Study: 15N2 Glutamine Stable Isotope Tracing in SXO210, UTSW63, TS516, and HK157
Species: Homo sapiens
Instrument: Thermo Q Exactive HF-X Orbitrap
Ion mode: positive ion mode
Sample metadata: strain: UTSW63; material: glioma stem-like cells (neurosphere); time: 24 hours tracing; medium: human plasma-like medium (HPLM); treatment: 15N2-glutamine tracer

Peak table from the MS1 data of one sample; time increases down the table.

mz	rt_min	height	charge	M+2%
502.346	1.10	2.3e5	-	-
606.367	1.10	2.2e5	-	-
717.524	1.10	2.1e5	-	-
484.434	1.10	2.1e5	-	-
778.535	1.10	1.9e5	-	-
300.859	1.10	1.8e5	-	-
767.574	1.10	1.5e5	-	-
526.408	1.10	1.5e5	-	-
208.169	1.10	1.5e5	-	-
354.335	1.10	1.3e5	-	-
775.601	1.12	2.5e5	-	-
625.517	1.12	2.1e5	-	-
84.284	1.12	1.9e5	-	-
732.588	1.12	1.6e5	-	-
760.199	1.12	1.4e5	-	-
118.065	1.12	1.1e5	-	-
707.595	1.12	1.1e5	-	-
550.489	1.12	7.5e4	-	-
584.354	1.13	2.4e5	-	-
854.579	1.13	1.9e5	-	-
401.260	1.13	1.8e5	-	-
779.575	1.13	1.8e5	-	-
652.409	1.13	1.6e5	-	-
372.345	1.13	1.6e5	-	-
452.371	1.13	1.5e5	-	-
514.533	1.13	1.2e5	-	-
740.520	1.13	1.2e5	-	-
760.462	1.13	1.2e5	-	-
691.507	1.13	1.2e5	-	-
513.318	1.13	1.1e5	-	-
741.524	1.13	1.0e5	-	-
358.366	1.15	2.4e5	-	-
650.393	1.15	1.8e5	2	-
540.328	1.15	1.8e5	-	-
183.077	1.15	1.8e5	-	-
716.432	1.15	1.7e5	2	-
527.994	1.15	1.5e5	-	-
458.470	1.15	1.4e5	-	-
211.168	1.15	1.3e5	-	-
300.288	1.15	1.3e5	-	-
332.278	1.15	1.2e5	-	-
163.132	1.15	1.0e5	-	-
400.377	1.15	7.0e4	-	-
90.091	1.19	2.2e5	-	-
742.536	1.25	2.4e5	-	-
675.541	1.25	2.0e5	-	-
729.559	1.25	1.6e5	-	-
455.390	1.25	1.6e5	-	-
652.409	1.25	1.4e5	-	-
251.184	1.25	1.2e5	-	-
738.445	1.25	1.2e5	2	-
286.309	1.25	7.8e4	-	-
325.247	1.25	7.1e4	-	-
557.009	1.25	6.2e4	-	-
550.626	1.27	1.5e5	-	-
815.560	1.27	1.2e5	-	-
604.352	1.27	1.2e5	-	-
140.106	1.27	7.3e4	-	-
295.102	1.27	6.9e4	-	-
564.357	1.29	2.0e5	-	-
816.645	1.29	1.7e5	-	-
788.541	1.29	1.4e5	-	-
578.520	1.29	1.3e5	-	-
155.106	1.29	1.1e5	-	-
876.798	1.29	1.1e5	-	-
443.231	1.29	1.1e5	-	-
694.921	1.29	1.0e5	-	-
115.075	1.29	6.2e4	-	-
111.080	1.29	5.6e4	-	-
626.520	1.29	5.0e4	-	-
520.330	1.31	1.7e5	-	-
424.340	1.31	1.4e5	-	-
843.591	1.31	1.1e5	-	-
550.385	1.31	7.5e4	-	-
522.595	1.31	7.0e4	-	-
89.079	1.31	6.5e4	-	-
849.771	1.31	5.1e4	-	-
608.382	1.33	2.0e5	-	-
653.548	1.33	1.3e5	-	-
244.226	1.33	1.1e5	-	-
331.339	1.33	9.7e4	-	-
546.353	1.33	8.9e4	-	-
516.300	1.33	7.8e4	-	-
664.489	1.33	7.4e4	-	-
415.252	1.33	7.3e4	-	-
551.630	1.33	5.2e4	-	-
288.252	1.35	2.4e5	-	-
371.226	1.35	1.3e5	-	-
902.814	1.35	1.2e5	1	-
193.143	1.35	1.1e5	-	-
246.151	1.35	1.0e5	-	-
532.338	1.35	8.6e4	-	-
358.206	1.35	5.6e4	-	-
151.096	1.35	5.5e4	-	-
258.278	1.37	2.3e5	-	-
785.487	1.37	1.0e5	-	-
900.798	1.37	7.3e4	-	-
359.370	1.37	6.7e4	-	-
784.612	1.37	5.6e4	-	-
763.528	1.37	5.4e4	-	-
332.307	1.39	1.5e5	-	-
482.234	1.39	1.4e5	-	-
158.117	1.39	9.1e4	-	-
789.544	1.39	7.4e4	-	-
123.080	1.39	6.8e4	-	-
340.356	1.39	4.3e4	-	-
327.200	1.43	2.3e5	-	-
124.086	1.43	1.8e5	-	-
371.326	1.43	1.0e5	-	-
771.510	1.43	6.6e4	-	-
560.326	1.43	6.6e4	-	-
263.081	1.43	6.1e4	-	-
812.540	1.44	9.5e4	-	-
813.543	1.44	8.1e4	-	-
316.264	1.44	8.1e4	-	-
825.556	1.44	6.2e4	-	-
188.091	1.46	7.9e4	-	-
116.070	1.48	9.2e4	-	-
318.299	1.48	8.8e4	-	-
239.094	1.48	8.5e4	-	-
329.315	1.48	7.8e4	-	-
402.178	1.48	6.7e4	-	-
123.080	1.48	6.7e4	-	-
74.060	1.48	6.4e4	-	-
906.601	1.48	6.2e4	-	-
744.491	1.48	6.0e4	-	-
186.112	1.50	2.2e5	-	-
150.112	1.50	1.5e5	-	-
838.557	1.50	5.2e4	1	-
772.521	1.50	4.9e4	-	-
74.585	1.50	4.9e4	-	-
113.070	1.50	4.6e4	-	-
826.666	1.50	4.5e4	-	-
331.258	1.52	2.4e5	-	-
269.098	1.52	2.0e5	-	-
268.262	1.52	1.1e5	-	-
156.138	1.52	9.8e4	-	-
364.259	1.52	6.3e4	-	-
332.218	1.52	5.7e4	-	-
137.058	1.52	4.5e4	-	-
100.075	1.54	2.4e5	-	-
313.364	1.54	9.1e4	-	-
763.602	1.54	8.0e4	-	-
877.802	1.54	7.8e4	-	-
725.554	1.54	5.5e4	-	-
304.288	1.56	1.7e5	-	-
495.325	1.56	1.2e5	-	-
198.127	1.56	1.1e5	-	-
298.336	1.56	9.2e4	-	-
792.563	1.56	5.6e4	-	-
483.238	1.56	3.7e4	-	-
261.130	1.58	8.6e4	-	-
277.104	1.58	6.2e4	-	-
550.384	1.58	6.1e4	-	-
332.442	1.58	5.2e4	-	-
275.276	1.60	2.4e5	-	-
240.268	1.60	9.4e4	-	-
508.338	1.60	7.5e4	-	-
298.252	1.60	7.1e4	-	-
431.084	1.60	7.0e4	-	-
167.106	1.60	6.7e4	-	-
254.210	1.60	6.2e4	-	-
760.618	1.60	4.7e4	-	-
340.356	1.60	4.0e4	-	-
520.338	1.62	8.0e4	-	-
157.083	1.62	6.6e4	-	-
97.064	1.62	4.7e4	-	-
304.400	1.64	1.3e5	-	-
370.294	1.64	1.2e5	-	-
756.587	1.64	1.2e5	1	-
304.247	1.64	9.0e4	-	-
282.278	1.64	8.8e4	-	-
366.291	1.64	6.7e4	-	-
518.320	1.64	6.5e4	-	-
135.101	1.64	6.5e4	-	-
93.021	1.64	5.4e4	-	-
748.572	1.64	3.8e4	-	-
372.309	1.66	1.8e5	-	-
85.076	1.66	9.7e4	-	-
826.569	1.66	8.3e4	-	-
419.313	1.66	5.0e4	-	-
212.148	1.68	2.2e5	-	-
233.078	1.68	1.2e5	-	-
111.055	1.68	9.7e4	-	-
108.080	1.68	9.2e4	-	-
544.337	1.68	8.7e4	-	-
133.085	1.68	8.6e4	-	-
468.307	1.68	7.4e4	-	-
355.068	1.68	6.7e4	-	-
89.059	1.68	6.4e4	-	-
658.582	1.68	4.5e4	-	-
354.284	1.68	4.3e4	-	-
304.331	1.68	4.1e4	-	-
94.065	1.68	3.6e4	-	-
304.289	1.69	2.3e5	-	-
504.306	1.69	1.5e5	1	-
273.973	1.69	4.0e4	-	-
204.105	1.71	4.9e4	-	-
124.999	1.71	4.4e4	-	-
304.308	1.73	2.4e5	-	-
129.102	1.73	4.3e4	-	-
227.211	1.73	3.5e4	-	-
304.283	1.75	8.3e4	-	-
307.109	1.75	7.4e4	-	-
843.591	1.75	6.9e4	-	-
213.240	1.75	6.4e4	-	-
298.358	1.75	6.3e4	-	-
136.112	1.75	5.8e4	-	-
157.133	1.75	5.3e4	-	-
304.326	1.75	5.3e4	-	-
76.039	1.75	4.1e4	-	-
138.066	1.75	3.5e4	-	-
301.284	1.77	2.1e5	-	-
224.842	1.77	1.2e5	-	-
481.310	1.77	8.0e4	-	-
132.065	1.77	7.1e4	-	-
126.091	1.77	7.1e4	-	-
478.290	1.77	5.7e4	-	-
352.131	1.77	5.6e4	-	-
328.320	1.77	4.7e4	-	-
672.405	1.77	4.7e4	-	-
75.067	1.77	4.1e4	-	-
213.159	1.77	3.7e4	-	-
246.242	1.77	3.6e4	-	-
241.235	1.77	3.3e4	-	-
342.372	1.79	7.7e4	-	-
304.269	1.79	6.4e4	-	-
189.069	1.79	6.2e4	-	-
331.204	1.81	1.3e5	-	-
190.107	1.81	3.9e4	-	-
105.070	1.81	3.1e4	-	-
176.875	1.83	8.5e4	-	-
332.318	1.83	5.3e4	-	-
305.203	1.83	5.0e4	-	-
365.303	1.83	4.8e4	-	-
300.860	1.83	4.7e4	-	-
466.327	1.85	9.2e4	-	-
306.262	1.85	8.9e4	-	-
125.107	1.85	7.7e4	-	-
208.117	1.85	7.3e4	-	-
240.206	1.85	5.7e4	-	-
377.261	1.85	5.3e4	-	-
146.980	1.85	5.0e4	-	-
304.203	1.87	1.3e5	-	-
482.322	1.87	1.2e5	1	-
363.288	1.87	1.1e5	-	-
256.263	1.87	8.9e4	-	-
304.328	1.87	8.3e4	-	-
160.901	1.87	6.8e4	-	-
488.273	1.87	6.5e4	-	-
72.081	1.87	6.4e4	-	-
774.596	1.87	6.1e4	-	-
135.101	1.87	4.6e4	-	-
779.574	1.87	3.8e4	-	-
270.102	1.87	3.4e4	-	-
240.231	1.89	2.1e5	-	-
76.058	1.89	5.9e4	-	-
307.308	1.89	5.5e4	-	-
332.279	1.89	3.0e4	-	-
102.055	1.91	1.5e5	-	-
76.073	1.91	1.0e5	-	-
309.126	1.91	8.0e4	-	-
415.209	1.91	6.7e4	-	-
87.055	1.91	6.2e4	-	-
523.244	1.91	6.1e4	-	-
133.085	1.91	6.0e4	-	-
187.126	1.91	5.2e4	-	-
794.603	1.91	3.7e4	-	-
343.294	1.92	2.0e5	-	-
79.989	1.92	1.6e5	-	-
189.052	1.92	1.3e5	-	-
502.290	1.92	1.0e5	-	-
89.059	1.92	9.8e4	-	-
209.153	1.92	8.8e4	-	-
267.175	1.92	8.0e4	-	-
89.079	1.92	7.5e4	-	-
236.017	1.92	7.3e4	-	-
113.115	1.92	6.0e4	-	-
518.320	1.92	4.6e4	-	-
385.089	1.92	4.6e4	-	-
106.086	1.92	3.7e4	-	-
132.101	1.94	2.2e5	-	-
282.145	1.94	1.9e5	-	-
799.542	1.94	7.6e4	-	-
128.106	1.94	5.3e4	-	-
141.983	1.94	2.9e4	-	-
365.205	1.94	2.9e4	-	-
180.174	1.96	1.6e5	-	-
163.147	1.96	6.9e4	-	-
103.086	1.96	6.8e4	-	-
145.097	1.96	4.7e4	-	-
124.112	1.96	4.7e4	-	-
116.107	1.96	3.8e4	-	-
114.054	1.96	2.9e4	-	-
208.169	1.98	1.5e5	-	-
227.174	1.98	5.3e4	-	-
546.352	1.98	3.5e4	-	-
463.145	2.00	1.2e5	-	-
824.553	2.00	7.4e4	1	-
310.200	2.00	6.8e4	-	-
504.246	2.00	6.6e4	-	-
361.272	2.00	6.3e4	-	-
74.060	2.00	6.1e4	-	-
341.304	2.00	6.1e4	-	-
794.566	2.00	6.0e4	-	-
344.298	2.00	5.3e4	-	-
332.342	2.00	5.2e4	-	-
773.585	2.00	5.1e4	-	-
284.294	2.00	5.0e4	-	-
246.242	2.00	4.6e4	-	-
268.103	2.00	3.1e4	-	-
339.288	2.02	2.2e5	1	-
118.061	2.02	1.6e5	-	-
452.275	2.02	1.1e5	-	-
311.257	2.02	9.3e4	-	-
806.565	2.02	5.1e4	-	-
346.309	2.02	4.9e4	-	-
313.272	2.02	4.9e4	-	-
194.117	2.02	4.8e4	-	-
214.090	2.04	1.2e5	-	-
117.102	2.04	1.1e5	-	-
770.507	2.04	7.2e4	-	-
187.143	2.04	7.0e4	-	-
256.299	2.04	6.1e4	-	-
348.325	2.04	6.1e4	-	-
285.093	2.04	5.5e4	-	-
780.586	2.04	5.4e4	-	-
789.543	2.04	3.7e4	-	-
153.063	2.06	2.2e5	-	-
210.079	2.06	1.4e5	-	-
214.035	2.06	9.0e4	-	-
105.042	2.06	7.8e4	-	-
454.291	2.06	7.3e4	-	-
796.521	2.06	5.1e4	-	-
364.291	2.06	3.1e4	-	-
304.200	2.08	1.9e5	-	-
304.271	2.08	7.7e4	-	-
132.076	2.08	7.5e4	-	-
170.117	2.08	6.6e4	-	-
76.074	2.08	5.8e4	-	-
123.078	2.08	5.6e4	-	-
73.040	2.08	4.1e4	-	-
231.169	2.08	3.2e4	-	-
213.094	2.08	3.1e4	-	-
314.340	2.10	1.9e5	1	-
230.174	2.10	1.8e5	-	-
252.156	2.10	1.2e5	-	-
268.130	2.10	7.2e4	-	-
128.070	2.10	6.7e4	-	-
524.296	2.10	6.0e4	-	-
172.132	2.10	5.7e4	-	-
354.283	2.10	5.0e4	-	-
184.169	2.10	4.8e4	-	-
169.133	2.10	4.6e4	-	-
836.611	2.10	4.0e4	-	-
419.313	2.10	3.8e4	-	-
270.102	2.10	3.6e4	-	-
97.064	2.10	3.6e4	-	-
300.325	2.10	3.4e4	-	-
658.582	2.10	2.9e4	-	-
124.086	2.12	1.9e5	-	-
202.106	2.12	6.3e4	-	-
172.152	2.12	5.9e4	-	-
302.304	2.12	3.8e4	-	-
564.504	2.12	3.8e4	-	-
228.120	2.14	1.1e5	-	-
127.061	2.14	6.7e4	-	-
426.259	2.14	4.3e4	-	-
369.121	2.14	3.8e4	-	-
242.283	2.14	3.6e4	-	-
771.510	2.14	3.1e4	-	-
224.840	2.16	1.4e5	-	-
312.324	2.16	1.4e5	1	-
119.060	2.16	1.3e5	-	-
304.400	2.16	1.3e5	-	-
125.070	2.16	1.1e5	-	-
276.267	2.16	9.3e4	-	-
159.112	2.16	5.4e4	-	-
625.516	2.16	2.7e4	-	-
97.039	2.17	1.6e5	-	-
304.312	2.17	1.5e5	-	-
113.070	2.17	1.4e5	-	-
96.044	2.17	9.4e4	-	-
140.985	2.17	6.3e4	-	-
165.990	2.17	6.2e4	-	-
286.309	2.17	5.8e4	-	-
126.970	2.17	5.7e4	-	-
213.159	2.17	5.6e4	-	-
200.967	2.17	5.2e4	-	-
251.053	2.17	4.1e4	-	-
254.221	2.17	4.1e4	-	-
158.081	2.17	3.9e4	-	-
272.294	2.17	3.6e4	-	-
77.625	2.17	3.2e4	-	-
841.575	2.17	3.1e4	-	-
298.095	2.19	2.2e5	-	-
789.542	2.19	5.2e4	-	-
526.311	2.19	5.0e4	-	-
300.860	2.19	4.2e4	-	-
98.060	2.19	3.7e4	-	-
